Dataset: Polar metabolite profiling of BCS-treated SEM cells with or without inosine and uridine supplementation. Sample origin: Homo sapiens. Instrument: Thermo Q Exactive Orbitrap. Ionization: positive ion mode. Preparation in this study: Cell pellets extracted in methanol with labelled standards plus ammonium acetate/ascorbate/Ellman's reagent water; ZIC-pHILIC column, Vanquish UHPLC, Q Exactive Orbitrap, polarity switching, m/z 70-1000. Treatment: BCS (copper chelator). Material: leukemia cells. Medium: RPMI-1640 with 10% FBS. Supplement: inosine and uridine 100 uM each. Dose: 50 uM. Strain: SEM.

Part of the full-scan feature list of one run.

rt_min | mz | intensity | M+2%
1.53 | 797.622 | 4.2e4 | -
1.55 | 85.076 | 3.6e5 | -
1.55 | 98.071 | 1.6e5 | -
1.55 | 489.361 | 6.8e4 | -
1.55 | 326.253 | 6.2e4 | -
1.55 | 225.148 | 5.7e4 | -
1.55 | 343.153 | 5.7e4 | -
1.55 | 376.318 | 4.8e4 | -
1.55 | 122.071 | 4.5e4 | -
1.55 | 185.117 | 4.5e4 | -
1.55 | 354.227 | 4.4e4 | -
1.55 | 186.124 | 4.3e4 | -
1.55 | 527.434 | 4.0e4 | -
1.57 | 200.128 | 6.6e4 | -
1.57 | 196.126 | 4.9e4 | -
1.57 | 377.325 | 4.6e4 | -
1.57 | 197.117 | 4.6e4 | -
1.57 | 147.117 | 4.5e4 | -
1.57 | 151.075 | 4.1e4 | -
1.57 | 75.055 | 4.0e4 | -
1.59 | 280.100 | 9.8e4 | -
1.59 | 368.263 | 7.5e4 | -
1.59 | 343.295 | 6.6e4 | -
1.59 | 403.232 | 6.1e4 | -
1.59 | 439.381 | 5.2e4 | -
1.59 | 273.253 | 5.2e4 | -
1.59 | 326.305 | 5.1e4 | -
1.59 | 182.117 | 4.3e4 | -
1.59 | 222.112 | 4.3e4 | -
1.59 | 535.176 | 4.0e4 | -
1.59 | 294.227 | 3.9e4 | -
1.61 | 301.089 | 5.6e4 | -
1.61 | 172.097 | 5.2e4 | -
1.63 | 254.084 | 7.7e4 | -
1.63 | 138.055 | 7.2e4 | -
1.63 | 100.076 | 6.1e4 | -
1.63 | 709.489 | 4.8e4 | -
1.63 | 682.421 | 4.2e4 | -
1.63 | 648.404 | 4.2e4 | -
1.65 | 319.284 | 6.4e4 | -
1.65 | 512.415 | 6.0e4 | -
1.65 | 127.112 | 5.9e4 | -
1.65 | 160.097 | 5.2e4 | -
1.65 | 299.161 | 4.1e4 | -
1.67 | 112.076 | 6.9e4 | -
1.67 | 522.252 | 6.6e4 | -
1.67 | 154.086 | 5.0e4 | -
1.67 | 338.157 | 5.0e4 | -
1.67 | 306.300 | 4.4e4 | -
1.67 | 355.223 | 4.0e4 | -
1.67 | 188.092 | 4.0e4 | -
1.69 | 380.336 | 8.0e4 | -
1.69 | 224.164 | 4.4e4 | -
1.71 | 140.082 | 1.2e5 | -
1.75 | 98.071 | 2.2e5 | -
1.75 | 81.045 | 9.0e4 | -
1.77 | 85.076 | 3.6e5 | -
1.77 | 219.057 | 1.2e5 | -
1.83 | 605.079 | 4.5e5 | -
1.83 | 886.552 | 2.7e5 | -
1.85 | 789.036 | 6.4e5 | -
1.85 | 717.485 | 5.8e5 | -
1.85 | 810.550 | 5.1e5 | -
1.85 | 619.753 | 3.6e5 | -
1.87 | 902.570 | 8.5e5 | -
1.87 | 625.518 | 6.4e5 | -
1.87 | 802.550 | 6.3e5 | -
1.87 | 633.077 | 5.9e5 | -
1.87 | 816.566 | 5.1e5 | -
1.87 | 912.616 | 4.5e5 | -
1.87 | 634.764 | 4.3e5 | -
1.87 | 649.105 | 3.7e5 | -
1.89 | 661.759 | 7.8e5 | -
1.89 | 868.590 | 7.4e5 | -
1.89 | 667.943 | 6.9e5 | -
1.89 | 824.564 | 6.5e5 | -
1.89 | 612.735 | 6.0e5 | -
1.89 | 744.508 | 5.8e5 | -
1.89 | 739.498 | 5.3e5 | -
1.89 | 897.122 | 5.1e5 | -
1.89 | 515.341 | 5.0e5 | -
1.89 | 603.534 | 4.8e5 | -
1.89 | 902.393 | 4.6e5 | -
1.89 | 577.518 | 4.3e5 | -
1.91 | 833.063 | 7.6e5 | -
1.91 | 840.569 | 7.4e5 | -
1.91 | 811.050 | 7.1e5 | -
1.91 | 877.088 | 7.0e5 | -
1.91 | 859.540 | 6.5e5 | -
1.91 | 540.345 | 6.3e5 | -
1.91 | 691.312 | 5.4e5 | -
1.91 | 676.301 | 5.3e5 | -
1.91 | 600.395 | 5.2e5 | -
1.91 | 601.402 | 4.9e5 | -
1.91 | 852.593 | 4.9e5 | -
1.91 | 645.930 | 4.8e5 | -
1.91 | 849.561 | 4.7e5 | -
1.91 | 805.534 | 4.6e5 | -
1.93 | 747.498 | 7.4e5 | -
1.93 | 761.514 | 7.4e5 | -
1.93 | 568.376 | 7.3e5 | -
1.93 | 838.553 | 7.3e5 | -
1.93 | 769.508 | 7.1e5 | -
1.93 | 812.542 | 6.6e5 | -
1.93 | 553.701 | 6.3e5 | -
1.93 | 569.695 | 6.3e5 | -
1.93 | 836.049 | 5.7e5 | -
1.93 | 871.574 | 5.5e5 | -
1.93 | 861.093 | 5.4e5 | -
1.93 | 846.575 | 5.0e5 | -
1.93 | 837.522 | 5.0e5 | -
1.93 | 913.117 | 4.7e5 | -
1.93 | 627.076 | 4.5e5 | -
1.93 | 891.105 | 4.2e5 | -
1.95 | 917.583 | 8.9e5 | -
1.95 | 90.066 | 8.5e5 | -
1.95 | 578.382 | 8.3e5 | -
1.95 | 84.284 | 8.1e5 | -
1.95 | 762.525 | 8.0e5 | -
1.95 | 801.999 | 7.7e5 | -
1.95 | 612.400 | 7.1e5 | -
1.95 | 698.956 | 7.1e5 | -
1.95 | 448.318 | 7.0e5 | -
1.95 | 816.016 | 7.0e5 | -
1.95 | 792.023 | 6.8e5 | -
1.95 | 860.614 | 6.7e5 | -
1.95 | 89.842 | 6.5e5 | -
1.95 | 125.000 | 6.2e5 | -
1.95 | 858.601 | 6.1e5 | -
1.95 | 703.471 | 5.9e5 | -
1.95 | 778.569 | 5.6e5 | -
1.95 | 899.102 | 5.6e5 | -
1.95 | 866.561 | 5.2e5 | -
1.95 | 748.525 | 4.7e5 | -
1.95 | 86.951 | 4.6e5 | -
1.95 | 592.395 | 4.1e5 | -
1.95 | 815.556 | 4.1e5 | -
1.97 | 800.614 | 9.0e5 | -
1.97 | 774.483 | 8.8e5 | -
1.97 | 647.909 | 7.4e5 | -
1.97 | 813.540 | 7.2e5 | -
1.97 | 598.061 | 7.2e5 | -
1.97 | 939.595 | 7.0e5 | -
1.97 | 720.551 | 6.8e5 | -
1.97 | 878.604 | 6.1e5 | -
1.97 | 827.550 | 5.8e5 | -
1.97 | 84.831 | 4.4e5 | -
1.99 | 743.496 | 8.4e5 | -
1.99 | 820.619 | 8.0e5 | -
1.99 | 645.428 | 8.0e5 | -
1.99 | 846.539 | 7.2e5 | -
1.99 | 605.549 | 6.8e5 | -
1.99 | 823.511 | 6.0e5 | -
1.99 | 853.049 | 6.0e5 | -
1.99 | 699.470 | 5.7e5 | -
1.99 | 395.292 | 5.3e5 | -
1.99 | 442.069 | 5.3e5 | -
1.99 | 87.735 | 4.9e5 | -
1.99 | 603.883 | 4.4e5 | -
2.00 | 625.394 | 8.9e5 | -
2.00 | 815.515 | 8.8e5 | -
2.00 | 796.582 | 8.6e5 | -
2.00 | 299.161 | 8.1e5 | -
2.00 | 692.556 | 8.0e5 | -
2.00 | 686.430 | 7.9e5 | -
2.00 | 802.511 | 7.9e5 | -
2.00 | 818.509 | 7.8e5 | -
2.00 | 865.556 | 7.8e5 | -
2.00 | 352.160 | 7.5e5 | -
2.00 | 776.578 | 7.2e5 | -
2.00 | 862.534 | 7.0e5 | -
2.00 | 754.535 | 6.7e5 | -
2.00 | 614.445 | 6.4e5 | -
2.00 | 555.019 | 6.3e5 | -
2.00 | 780.588 | 6.0e5 | -
2.00 | 804.553 | 5.4e5 | -
2.00 | 725.483 | 5.3e5 | -
2.00 | 742.572 | 4.0e5 | -
2.02 | 78.174 | 7.2e5 | -
2.02 | 888.074 | 6.5e5 | -
2.02 | 731.605 | 6.5e5 | -
2.02 | 798.595 | 6.5e5 | -
2.02 | 642.403 | 5.9e5 | -
2.02 | 676.943 | 5.5e5 | -
2.02 | 730.572 | 5.4e5 | -
2.02 | 84.507 | 5.1e5 | -
2.02 | 750.478 | 5.0e5 | -
2.02 | 115.075 | 4.9e5 | -
2.02 | 801.617 | 4.3e5 | -
2.04 | 675.541 | 8.3e5 | -
2.04 | 739.951 | 7.7e5 | -
2.04 | 441.126 | 7.4e5 | -
2.04 | 639.410 | 7.3e5 | -
2.04 | 822.634 | 6.8e5 | -
2.04 | 719.539 | 6.6e5 | -
2.04 | 791.622 | 6.1e5 | -
2.04 | 717.559 | 5.5e5 | -
2.04 | 890.565 | 5.3e5 | -
2.04 | 771.568 | 4.9e5 | -
2.04 | 689.557 | 4.7e5 | -
